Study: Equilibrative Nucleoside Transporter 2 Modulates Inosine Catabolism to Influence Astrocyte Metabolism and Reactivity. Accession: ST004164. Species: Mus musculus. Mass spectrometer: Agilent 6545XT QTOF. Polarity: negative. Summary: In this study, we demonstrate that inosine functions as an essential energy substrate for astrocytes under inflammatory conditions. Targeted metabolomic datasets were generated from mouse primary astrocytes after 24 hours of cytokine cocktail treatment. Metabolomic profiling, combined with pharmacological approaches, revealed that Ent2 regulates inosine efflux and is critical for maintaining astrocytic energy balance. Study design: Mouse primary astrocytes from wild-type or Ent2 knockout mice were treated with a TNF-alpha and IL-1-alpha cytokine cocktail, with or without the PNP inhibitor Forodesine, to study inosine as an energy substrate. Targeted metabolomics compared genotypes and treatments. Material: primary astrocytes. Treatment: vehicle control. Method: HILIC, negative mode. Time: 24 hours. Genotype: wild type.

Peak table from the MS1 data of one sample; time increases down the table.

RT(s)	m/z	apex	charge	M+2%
704	454.1	2.9e2	-	-
704	617.6	2.5e2	-	-
705	516.6	3.2e2	-	-
705	179.0	3.0e2	-	-
705	452.1	2.8e2	-	-
705	62.0	2.8e2	-	-
705	538.8	2.7e2	-	-
705	396.6	2.8e2	-	-
706	395.1	3.3e2	-	-
707	402.1	3.0e2	-	-
707	419.1	3.7e2	-	-
708	495.4	3.1e2	-	-
708	440.6	3.0e2	-	-
710	434.1	3.2e2	-	-
711	471.5	3.5e2	-	-
711	62.0	3.2e2	-	-
711	329.1	3.0e2	-	-
713	391.1	2.8e2	-	-
714	179.0	2.9e2	-	-
716	545.1	3.2e2	-	-
716	155.9	3.2e2	-	-
716	426.6	2.7e2	-	-
717	544.1	3.6e2	-	-
718	550.8	3.3e2	-	-
718	255.2	2.9e2	-	-
719	440.7	3.1e2	-	-
719	471.7	2.1e2	-	-
720	163.1	3.2e2	-	-
721	404.1	3.0e2	-	-
721	623.4	2.6e2	-	-
722	616.7	3.4e2	-	-
722	419.1	3.2e2	-	-
724	179.0	2.5e2	-	-
727	463.4	3.6e2	-	-
729	62.0	3.4e2	-	-
729	258.9	2.6e2	-	-
729	544.1	2.8e2	-	-
732	451.6	3.6e2	-	-
733	347.1	3.0e2	-	-
733	471.3	2.8e2	-	-
735	165.0	3.5e2	-	-
738	344.0	2.7e2	-	-
741	623.1	3.3e2	-	-
741	272.1	3.1e2	-	-
742	463.4	2.8e2	-	-
743	622.8	2.6e2	-	-
744	78.9	3.2e2	-	-
746	544.8	2.9e2	-	-
746	165.0	2.6e2	-	-
751	233.0	2.3e2	-	-
752	489.7	3.1e2	-	-
752	468.7	3.0e2	-	-
753	484.4	3.2e2	-	-
754	303.5	3.0e2	-	-
754	272.1	2.6e2	-	-
756	372.1	2.8e2	-	-
757	544.4	3.2e2	-	-
759	467.0	3.6e2	-	-
760	489.4	3.1e2	-	-
764	73.0	3.4e2	-	-
764	489.7	2.7e2	-	-
766	489.4	2.8e2	-	-
769	283.3	3.0e2	-	-
770	467.1	2.7e2	-	-
776	259.6	3.4e2	-	-
776	283.3	3.2e2	-	-
780	283.3	2.9e2	-	-
781	69.0	3.3e2	-	-
793	463.0	3.2e2	-	-
795	435.1	2.9e2	-	-
799	478.1	3.5e2	-	-
804	78.9	3.2e2	-	-
809	283.3	3.3e2	-	-
814	136.9	3.3e2	-	-
816	483.7	2.7e2	-	-
821	416.1	2.7e2	-	-
824	69.0	3.7e2	-	-
826	113.0	2.8e2	-	-
827	283.3	3.3e2	-	-
829	189.0	3.7e2	-	-
834	80.9	3.1e2	-	-
836	83.0	3.1e2	-	-
839	157.0	3.6e2	-	-
839	283.3	2.8e2	-	-
842	69.0	3.6e2	-	-
855	121.0	3.7e2	-	-
861	283.3	3.0e2	-	-
864	69.0	3.2e2	-	-
869	113.0	3.0e2	-	-
879	121.0	3.3e2	-	-
883	69.0	3.6e2	-	-
884	113.0	3.1e2	-	-
888	283.3	3.1e2	-	-
907	173.0	2.2e2	-	-
912	283.3	3.2e2	-	-
913	69.0	3.1e2	-	-
926	73.0	3.3e2	-	-
931	99.0	3.4e2	-	-
933	69.0	2.8e2	-	-
936	173.0	3.4e2	-	-
940	136.9	2.6e2	-	-
947	69.0	2.8e2	-	-
949	80.9	2.8e2	-	-
951	157.0	3.4e2	-	-
951	283.3	3.2e2	-	-
